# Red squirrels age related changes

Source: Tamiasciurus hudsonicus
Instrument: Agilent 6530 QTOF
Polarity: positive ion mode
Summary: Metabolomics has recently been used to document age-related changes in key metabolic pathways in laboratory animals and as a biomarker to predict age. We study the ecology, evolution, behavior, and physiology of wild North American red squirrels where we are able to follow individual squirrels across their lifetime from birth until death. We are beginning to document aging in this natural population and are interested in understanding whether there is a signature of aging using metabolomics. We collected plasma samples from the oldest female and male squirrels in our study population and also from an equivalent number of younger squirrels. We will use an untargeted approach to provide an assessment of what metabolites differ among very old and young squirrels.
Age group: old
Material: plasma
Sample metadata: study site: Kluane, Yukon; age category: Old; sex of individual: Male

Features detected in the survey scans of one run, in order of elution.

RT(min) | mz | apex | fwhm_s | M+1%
17.64 | 217.194 | 6.2e3 | 5 | 22
17.64 | 405.228 | 5.0e3 | 18 | -
17.64 | 615.415 | 4.8e3 | 4 | 44
17.64 | 372.275 | 4.6e3 | 7 | -
17.64 | 621.430 | 3.4e3 | 3 | -
17.64 | 345.161 | 3.2e3 | 4 | -
17.64 | 155.096 | 3.1e3 | 5 | -
17.65 | 164.096 | 3.7e3 | 6 | -
17.66 | 334.295 | 7.3e3 | 5 | 24
17.67 | 387.184 | 5.8e3 | 5 | 33
17.67 | 410.166 | 3.5e3 | 5 | 25
17.68 | 409.163 | 1.3e4 | 5 | 21
17.68 | 140.993 | 3.0e3 | 11 | -
17.69 | 168.983 | 3.2e3 | 242 | -
17.71 | 172.170 | 1.3e4 | 5 | 14
17.71 | 535.249 | 5.4e3 | 6 | 29
17.71 | 113.964 | 5.0e3 | 201 | -
17.71 | 495.259 | 3.7e3 | 6 | 33
17.72 | 307.189 | 2.0e4 | 5 | 19
17.74 | 249.182 | 5.0e3 | 7 | 23
17.74 | 158.998 | 1.3e4 | 221 | -
17.74 | 461.255 | 1.3e4 | 5 | 34
17.74 | 333.181 | 4.7e3 | 3 | -
17.75 | 519.258 | 9.2e3 | 5 | 35
17.75 | 167.013 | 5.8e3 | 285 | -
17.77 | 273.206 | 7.2e3 | 4 | 18
17.79 | 295.190 | 1.9e4 | 6 | -
17.79 | 300.201 | 3.8e3 | 6 | 32
17.79 | 143.961 | 8.2e3 | 82 | -
17.81 | 110.009 | 4.4e3 | 205 | -
17.82 | 445.722 | 3.9e3 | 6 | 56
17.83 | 344.280 | 1.2e4 | 5 | 24
17.83 | 279.103 | 6.0e3 | 6 | 18
17.84 | 143.994 | 3.3e3 | 11 | -
17.84 | 351.252 | 7.2e3 | 4 | 28
17.84 | 261.147 | 4.6e3 | 6 | -
17.84 | 273.187 | 4.3e3 | 2 | -
17.84 | 317.185 | 4.0e3 | 3 | 21
17.85 | 549.267 | 5.1e3 | 6 | 31
17.85 | 289.143 | 5.0e3 | 5 | -
17.85 | 403.261 | 3.1e3 | 6 | -
17.85 | 430.317 | 3.0e3 | 5 | -
17.87 | 515.299 | 8.7e3 | 5 | 41
17.87 | 421.275 | 8.6e3 | 5 | 35
17.87 | 230.248 | 7.8e3 | 7 | 16
17.89 | 446.727 | 8.6e3 | 5 | 57
17.91 | 353.232 | 4.4e3 | 11 | 28
17.92 | 171.138 | 5.6e3 | 5 | -
17.92 | 275.164 | 4.7e3 | 6 | -
17.92 | 461.256 | 4.3e3 | 6 | 40
17.92 | 519.259 | 4.0e3 | 5 | 39
17.92 | 153.127 | 4.0e3 | 5 | 19
17.92 | 266.087 | 3.6e3 | 5 | -
17.92 | 256.077 | 3.2e3 | 4 | -
17.95 | 221.153 | 3.3e3 | 5 | 24
17.95 | 347.223 | 3.2e3 | 7 | -
17.96 | 269.176 | 9.3e3 | 5 | 19
17.96 | 251.165 | 7.8e3 | 5 | 20
17.97 | 344.227 | 9.8e3 | 5 | 25
18.00 | 829.815 | 6.6e3 | 7 | 69
18.00 | 834.310 | 5.2e3 | 7 | 59
18.00 | 662.852 | 4.3e3 | 6 | 63
18.01 | 660.059 | 1.2e4 | 6 | 11
18.01 | 659.659 | 7.1e3 | 6 | 48
18.01 | 663.051 | 4.7e3 | 7 | 38
18.01 | 810.582 | 4.5e3 | 6 | 76
18.01 | 663.652 | 3.8e3 | 6 | -
18.02 | 828.315 | 1.8e4 | 7 | 116
18.02 | 435.290 | 1.3e4 | 5 | 34
18.02 | 817.073 | 1.2e4 | 4 | -
18.02 | 660.257 | 9.5e3 | 7 | -
18.02 | 828.065 | 9.3e3 | 7 | -
18.02 | 663.453 | 4.7e3 | 6 | 25
18.02 | 782.824 | 4.0e3 | 7 | 86
18.02 | 417.279 | 3.0e3 | 5 | 35
18.03 | 453.302 | 8.7e3 | 5 | 29
18.03 | 663.252 | 5.2e3 | 7 | 26
18.03 | 409.259 | 5.0e3 | 5 | -
18.03 | 834.060 | 4.9e3 | 7 | 89
18.03 | 810.831 | 4.3e3 | 6 | 49
18.04 | 659.858 | 1.1e4 | 7 | 20
18.04 | 660.458 | 6.2e3 | 6 | -
18.04 | 833.810 | 4.2e3 | 8 | -
18.04 | 551.287 | 4.0e3 | 7 | -
18.04 | 826.818 | 3.5e3 | 5 | 71
18.04 | 782.577 | 3.0e3 | 7 | 149
18.04 | 479.336 | 4.2e3 | 5 | -
18.04 | 837.805 | 3.0e3 | 7 | 102
18.05 | 368.279 | 6.1e3 | 5 | -
18.05 | 519.328 | 5.5e3 | 6 | 33
18.06 | 356.280 | 6.1e3 | 5 | 27
18.07 | 355.241 | 3.1e3 | 5 | -
18.09 | 761.066 | 8.8e3 | 6 | 85
18.09 | 760.816 | 5.3e3 | 6 | 77
18.09 | 761.317 | 8.7e3 | 6 | 47
18.09 | 698.307 | 3.1e3 | 8 | 38
18.10 | 280.189 | 3.7e3 | 5 | -
18.12 | 697.303 | 8.5e3 | 6 | -
18.12 | 351.215 | 6.7e3 | 7 | -
18.13 | 283.189 | 9.0e3 | 5 | 17
18.13 | 344.280 | 3.6e3 | 5 | -
18.14 | 566.353 | 1.4e4 | 6 | 33
18.14 | 267.160 | 4.1e3 | 3 | -
18.14 | 225.184 | 3.8e3 | 6 | -
18.14 | 311.219 | 3.4e3 | 10 | -
18.15 | 295.190 | 9.1e3 | 4 | 18
18.16 | 269.211 | 1.4e4 | 5 | 20
18.16 | 281.174 | 8.9e3 | 4 | -
18.16 | 241.179 | 5.1e3 | 5 | 18
18.17 | 525.283 | 3.0e3 | 5 | 40
18.18 | 195.104 | 4.0e3 | 27 | -
18.18 | 353.231 | 3.9e3 | 10 | -
18.23 | 648.151 | 6.5e3 | 5 | 42
18.23 | 403.247 | 4.7e3 | 5 | 29
18.23 | 955.124 | 4.2e3 | 8 | -
18.25 | 954.919 | 4.8e3 | 6 | -
18.26 | 746.811 | 8.1e3 | 5 | 69
18.26 | 747.061 | 8.0e3 | 5 | -
18.26 | 954.723 | 4.9e3 | 10 | 24
18.26 | 746.562 | 4.7e3 | 5 | 67
18.26 | 225.150 | 3.6e3 | 6 | -
18.26 | 954.525 | 3.3e3 | 10 | 56
18.27 | 995.080 | 6.5e3 | 6 | 162
18.27 | 225.146 | 4.4e3 | 6 | -
18.29 | 363.101 | 5.8e3 | 5 | 32
18.29 | 410.291 | 4.6e3 | 5 | 28
18.29 | 341.120 | 7.3e3 | 4 | 29
18.29 | 499.301 | 3.8e3 | 6 | 36
18.29 | 140.993 | 3.1e3 | 21 | -
18.30 | 237.148 | 1.1e4 | 5 | -
18.30 | 155.143 | 6.3e3 | 5 | 13
18.30 | 215.167 | 4.0e3 | 6 | -
18.31 | 267.161 | 4.8e3 | 4 | -
18.32 | 289.142 | 1.7e4 | 5 | 18
18.32 | 235.134 | 1.6e4 | 5 | 18
18.32 | 149.060 | 6.2e3 | 4 | -
18.32 | 281.173 | 4.2e3 | 4 | 18
18.33 | 199.169 | 4.6e3 | 6 | -
18.34 | 239.163 | 1.7e4 | 5 | 17
18.34 | 111.117 | 4.5e3 | 4 | -
18.36 | 418.263 | 3.4e3 | 4 | 44
18.36 | 519.329 | 3.4e3 | 6 | 37
18.36 | 371.222 | 3.4e3 | 5 | 25
18.36 | 207.137 | 3.1e3 | 6 | -
18.37 | 497.347 | 3.6e3 | 5 | -
18.38 | 695.289 | 5.0e3 | 22 | -
18.39 | 223.169 | 5.0e3 | 12 | 23
18.39 | 651.146 | 1.4e4 | 6 | 46
18.39 | 349.203 | 5.1e3 | 7 | 21
18.39 | 348.080 | 4.2e3 | 6 | 43
18.39 | 381.228 | 3.7e3 | 9 | -
18.39 | 682.169 | 3.4e3 | 6 | 41
18.39 | 638.158 | 3.4e3 | 5 | 40
18.40 | 700.133 | 4.4e3 | 5 | 61
18.40 | 382.293 | 3.9e3 | 6 | -
18.40 | 638.165 | 3.3e3 | 5 | 42
18.42 | 186.983 | 3.2e3 | 9 | -
18.43 | 183.138 | 1.0e4 | 6 | 13
18.43 | 314.217 | 3.2e3 | 5 | -
18.44 | 310.208 | 7.3e3 | 6 | -
18.45 | 337.203 | 7.6e3 | 4 | 23
18.45 | 251.199 | 6.5e3 | 4 | 20
18.45 | 315.220 | 2.9e3 | 5 | -
18.46 | 287.223 | 6.0e3 | 6 | 24
18.46 | 269.211 | 5.3e3 | 6 | 22
18.47 | 669.180 | 4.0e3 | 11 | 49
18.48 | 263.162 | 1.3e4 | 5 | 18
18.49 | 241.180 | 6.1e3 | 5 | 20
18.49 | 501.258 | 8.5e3 | 4 | 33
18.49 | 351.215 | 6.0e3 | 7 | 30
18.50 | 461.254 | 1.4e4 | 5 | -
18.50 | 285.222 | 6.5e3 | 5 | 27
18.50 | 572.230 | 4.3e3 | 11 | -
18.51 | 560.263 | 1.1e4 | 10 | -
18.51 | 633.261 | 3.8e3 | 5 | 52
18.52 | 593.367 | 3.1e3 | 4 | 44
18.53 | 533.325 | 1.5e4 | 8 | 35
18.53 | 569.213 | 8.8e3 | 10 | -
18.53 | 651.370 | 4.1e3 | 5 | 44
18.54 | 516.297 | 1.8e4 | 8 | 32
18.54 | 519.264 | 3.0e3 | 7 | 47
18.54 | 570.218 | 1.1e4 | 10 | 37
18.54 | 515.227 | 6.4e3 | 6 | -
18.54 | 510.270 | 5.0e3 | 5 | 37
18.54 | 561.268 | 3.6e3 | 10 | -
18.55 | 331.227 | 1.5e4 | 5 | -
18.55 | 371.221 | 1.4e4 | 6 | 22
18.55 | 285.104 | 7.7e3 | 6 | 18
18.55 | 267.159 | 4.8e3 | 4 | -
18.55 | 254.085 | 3.9e3 | 5 | -
18.56 | 267.162 | 5.5e3 | 6 | -
18.56 | 238.114 | 3.9e3 | 4 | -
18.57 | 295.114 | 4.3e3 | 6 | -
18.57 | 655.297 | 3.0e3 | 14 | -
18.58 | 446.255 | 5.8e3 | 6 | 38
18.58 | 488.300 | 2.9e3 | 5 | -
18.58 | 149.097 | 2.9e3 | 4 | -
18.59 | 818.505 | 7.0e3 | 4 | 56
18.59 | 460.271 | 6.4e3 | 6 | -
18.59 | 227.084 | 6.0e3 | 5 | 28
18.59 | 119.086 | 5.3e3 | 5 | -
18.59 | 285.194 | 5.9e3 | 5 | -
18.59 | 297.207 | 3.6e3 | 7 | -
18.60 | 453.170 | 4.1e3 | 6 | 30
18.61 | 315.217 | 1.3e4 | 5 | 21
18.61 | 269.131 | 4.2e3 | 9 | 26
18.61 | 418.261 | 3.4e3 | 5 | 36
18.63 | 473.301 | 4.3e3 | 4 | -
18.64 | 661.355 | 4.3e3 | 5 | 47
18.64 | 603.352 | 4.3e3 | 5 | 46
18.64 | 189.105 | 7.2e3 | 5 | 16
18.64 | 266.154 | 4.4e3 | 4 | -
18.65 | 315.122 | 3.0e3 | 5 | 30
18.66 | 335.219 | 5.6e3 | 13 | 24
18.66 | 249.130 | 5.2e3 | 6 | 17
18.67 | 209.118 | 7.4e3 | 6 | -
18.67 | 237.184 | 3.5e3 | 5 | -
18.69 | 239.163 | 1.9e4 | 5 | 14
18.69 | 181.159 | 1.5e4 | 5 | 14
18.69 | 163.148 | 6.2e3 | 5 | 16
18.69 | 456.332 | 5.9e3 | 5 | 28
18.69 | 223.170 | 5.1e3 | 6 | 20
18.69 | 263.161 | 3.9e3 | 6 | -
18.71 | 530.278 | 6.5e3 | 5 | 38
18.71 | 349.231 | 3.1e3 | 10 | 23
18.74 | 309.205 | 6.6e3 | 6 | 22
18.74 | 657.313 | 3.7e3 | 13 | -
18.77 | 492.273 | 8.5e3 | 7 | 37
18.77 | 477.301 | 8.0e3 | 5 | 27
18.77 | 469.284 | 4.6e3 | 8 | -
18.78 | 697.305 | 1.6e4 | 8 | 36
18.78 | 277.179 | 1.2e4 | 6 | 22
18.78 | 470.290 | 6.0e3 | 8 | 35
18.78 | 155.143 | 5.3e3 | 5 | -
18.78 | 357.173 | 5.1e3 | 7 | -
18.78 | 692.349 | 4.3e3 | 9 | 42
18.78 | 215.165 | 3.6e3 | 5 | -
18.78 | 365.232 | 3.1e3 | 18 | -
18.79 | 293.183 | 3.9e3 | 8 | -
18.80 | 342.264 | 3.4e3 | 5 | -
18.82 | 251.166 | 4.4e3 | 4 | 25
18.83 | 521.274 | 6.9e3 | 5 | 35
18.83 | 186.983 | 3.4e3 | 21 | -
18.83 | 296.220 | 2.9e3 | 8 | -
18.84 | 463.270 | 7.2e3 | 6 | 31
18.84 | 291.160 | 4.5e3 | 4 | -
18.84 | 367.246 | 6.8e3 | 12 | 28
18.84 | 223.170 | 5.2e3 | 10 | 19
18.84 | 263.164 | 4.1e3 | 16 | -
18.84 | 354.262 | 4.1e3 | 4 | -
18.84 | 304.300 | 3.4e3 | 7 | -
18.85 | 351.215 | 1.7e4 | 5 | 21
18.85 | 311.221 | 5.4e3 | 7 | 20
18.85 | 329.232 | 5.0e3 | 5 | -
18.86 | 620.400 | 3.2e3 | 9 | 43
18.88 | 357.198 | 3.0e3 | 4 | 23
18.89 | 213.184 | 3.2e3 | 6 | -
18.90 | 198.185 | 1.0e4 | 5 | -
18.90 | 253.179 | 5.6e3 | 5 | 19
18.90 | 220.168 | 5.3e3 | 5 | -
18.90 | 593.368 | 3.8e3 | 5 | 37
18.91 | 237.148 | 8.4e3 | 7 | -
18.91 | 261.148 | 5.5e3 | 6 | -
18.91 | 651.370 | 4.5e3 | 6 | -
18.92 | 358.296 | 1.0e4 | 5 | -
18.93 | 437.196 | 6.9e3 | 4 | 26
18.93 | 123.004 | 2.9e3 | 77 | -
18.95 | 371.220 | 4.2e3 | 8 | 26
18.95 | 186.983 | 3.5e3 | 93 | -
18.96 | 116.986 | 4.2e3 | 275 | -
18.97 | 140.994 | 3.0e3 | 24 | -
18.99 | 355.245 | 4.9e3 | 5 | -
19.00 | 301.237 | 1.7e4 | 5 | 19
19.01 | 331.243 | 1.2e4 | 3 | -
19.01 | 279.160 | 9.9e3 | 5 | 19
19.01 | 602.352 | 3.7e3 | 5 | 45
19.02 | 353.230 | 1.8e4 | 6 | 22
19.02 | 244.227 | 1.3e4 | 5 | 20
19.02 | 311.157 | 1.0e4 | 5 | 20
19.02 | 95.086 | 6.5e3 | 5 | -
19.02 | 151.148 | 5.9e3 | 5 | 18
19.02 | 295.225 | 5.3e3 | 7 | 29
19.02 | 153.591 | 5.1e3 | 4 | -
19.02 | 149.132 | 4.7e3 | 5 | -
19.02 | 83.086 | 4.5e3 | 6 | -
19.02 | 313.236 | 4.5e3 | 9 | -
19.02 | 246.174 | 3.7e3 | 3 | 24
19.02 | 97.989 | 3.3e3 | 3 | -
19.03 | 339.215 | 1.7e4 | 5 | 22
19.03 | 144.586 | 8.3e3 | 5 | -
19.03 | 121.100 | 7.0e3 | 5 | 14
19.03 | 477.300 | 6.0e3 | 5 | 36
19.03 | 299.221 | 5.2e3 | 5 | 26
19.03 | 109.101 | 4.3e3 | 6 | -
19.03 | 107.086 | 3.1e3 | 5 | -
19.04 | 373.236 | 3.7e3 | 14 | -
19.05 | 450.266 | 3.1e3 | 5 | 39
19.05 | 253.179 | 6.6e3 | 6 | -
19.07 | 335.221 | 8.7e3 | 9 | 21
19.07 | 319.195 | 5.4e3 | 5 | -
19.07 | 461.325 | 3.5e3 | 5 | 37
19.07 | 375.247 | 3.2e3 | 4 | -
19.08 | 519.330 | 1.2e4 | 5 | 36
19.08 | 479.337 | 1.2e4 | 4 | 35
19.08 | 403.247 | 5.5e3 | 5 | -
19.08 | 351.215 | 4.6e3 | 2 | -
19.08 | 275.165 | 3.5e3 | 6 | -
19.09 | 243.194 | 3.8e3 | 5 | -
19.10 | 184.987 | 8.2e3 | 267 | -
19.10 | 207.175 | 5.3e3 | 8 | -
19.11 | 395.206 | 5.5e3 | 4 | -
19.12 | 387.290 | 8.7e3 | 5 | 33
19.13 | 328.231 | 1.6e4 | 5 | 26
19.13 | 225.185 | 8.6e3 | 9 | -
19.13 | 445.294 | 6.4e3 | 5 | 36
19.15 | 332.185 | 8.5e3 | 6 | 42
19.15 | 552.259 | 3.1e3 | 4 | 41
19.15 | 461.254 | 3.2e3 | 5 | -
19.16 | 303.230 | 3.5e3 | 9 | -
19.17 | 128.988 | 7.4e3 | 222 | -
19.18 | 370.295 | 9.0e3 | 5 | 27
19.19 | 243.137 | 7.9e3 | 6 | 20
19.20 | 301.144 | 1.2e4 | 5 | 22
19.20 | 394.296 | 3.6e3 | 5 | 41
19.20 | 221.154 | 3.5e3 | 13 | -
19.20 | 365.269 | 3.0e3 | 5 | 37
19.20 | 343.296 | 1.4e4 | 5 | 24
19.20 | 291.163 | 5.1e3 | 6 | 24
19.20 | 261.148 | 4.3e3 | 4 | -
19.20 | 359.219 | 3.2e3 | 5 | -
19.20 | 612.281 | 3.1e3 | 5 | 39
19.21 | 291.160 | 5.6e3 | 5 | 22
19.21 | 634.264 | 3.6e3 | 5 | 43
19.21 | 140.994 | 3.2e3 | 9 | -
19.23 | 319.225 | 3.3e3 | 14 | -
19.24 | 681.312 | 4.6e3 | 7 | 42
19.24 | 391.283 | 4.1e3 | 5 | 32
19.25 | 413.267 | 7.8e3 | 5 | 33
19.26 | 517.243 | 3.7e3 | 6 | 29
19.27 | 277.216 | 1.0e4 | 5 | 23
19.27 | 337.235 | 8.2e3 | 6 | -
19.27 | 369.200 | 5.9e3 | 4 | 20
19.27 | 109.101 | 4.5e3 | 5 | -
19.27 | 99.970 | 3.5e3 | 143 | -
19.27 | 331.245 | 2.9e3 | 4 | -
19.28 | 295.227 | 1.7e4 | 5 | 21
19.28 | 244.228 | 1.2e4 | 5 | 17
19.28 | 313.238 | 8.7e3 | 6 | 22
19.28 | 311.157 | 8.6e3 | 3 | 17
19.28 | 144.586 | 7.1e3 | 5 | -
19.28 | 95.087 | 5.1e3 | 5 | -
19.28 | 351.251 | 4.9e3 | 3 | 26
19.28 | 151.149 | 4.9e3 | 5 | 17
19.28 | 83.087 | 4.2e3 | 5 | -
19.28 | 149.133 | 4.2e3 | 5 | -
19.28 | 153.592 | 3.8e3 | 5 | 26
19.29 | 121.101 | 6.5e3 | 3 | -
19.30 | 395.207 | 8.0e3 | 5 | -
19.30 | 355.221 | 4.5e3 | 4 | -
19.30 | 373.235 | 3.7e3 | 5 | -
19.31 | 211.136 | 3.3e3 | 4 | -
19.33 | 97.969 | 4.9e3 | 65 | -
19.35 | 511.303 | 4.8e3 | 5 | 38
19.35 | 281.174 | 1.2e4 | 6 | 15
19.35 | 233.190 | 6.6e3 | 5 | 21
19.35 | 874.703 | 5.4e3 | 15 | -
19.35 | 241.182 | 4.9e3 | 5 | -
19.35 | 359.220 | 3.8e3 | 5 | -
19.35 | 255.198 | 3.4e3 | 5 | -
19.36 | 874.579 | 5.0e3 | 14 | -
19.36 | 317.246 | 3.2e3 | 3 | -
19.37 | 335.253 | 1.1e4 | 4 | 19
19.37 | 299.163 | 5.9e3 | 4 | 22
19.37 | 874.450 | 4.0e3 | 7 | -
19.37 | 140.993 | 3.1e3 | 8 | -
19.39 | 999.378 | 7.1e3 | 16 | -
19.39 | 850.065 | 6.5e3 | 15 | -
19.39 | 850.182 | 5.4e3 | 5 | -
19.39 | 874.828 | 4.8e3 | 16 | -
19.40 | 285.243 | 1.2e4 | 5 | 26
19.40 | 971.635 | 5.5e3 | 7 | -
19.40 | 303.252 | 5.2e3 | 4 | -
19.40 | 971.783 | 4.2e3 | 14 | 23
19.40 | 970.935 | 8.9e3 | 17 | 35
19.40 | 971.501 | 8.6e3 | 15 | -
19.40 | 874.954 | 3.8e3 | 11 | -
19.41 | 665.374 | 1.0e4 | 5 | 44
19.41 | 849.818 | 8.0e3 | 13 | -
19.41 | 970.792 | 5.3e3 | 8 | -
19.41 | 383.211 | 4.3e3 | 10 | 28
19.41 | 221.108 | 3.9e3 | 3 | -
19.42 | 849.688 | 5.9e3 | 17 | -
19.42 | 971.643 | 5.5e3 | 12 | -
19.42 | 401.220 | 3.5e3 | 15 | 29
19.43 | 971.077 | 1.2e4 | 15 | 17
19.43 | 971.358 | 1.0e4 | 15 | -
19.43 | 225.185 | 3.2e3 | 5 | -
19.44 | 440.299 | 1.8e4 | 6 | 29
19.44 | 971.219 | 1.3e4 | 15 | 14
19.44 | 265.179 | 1.1e4 | 5 | 13
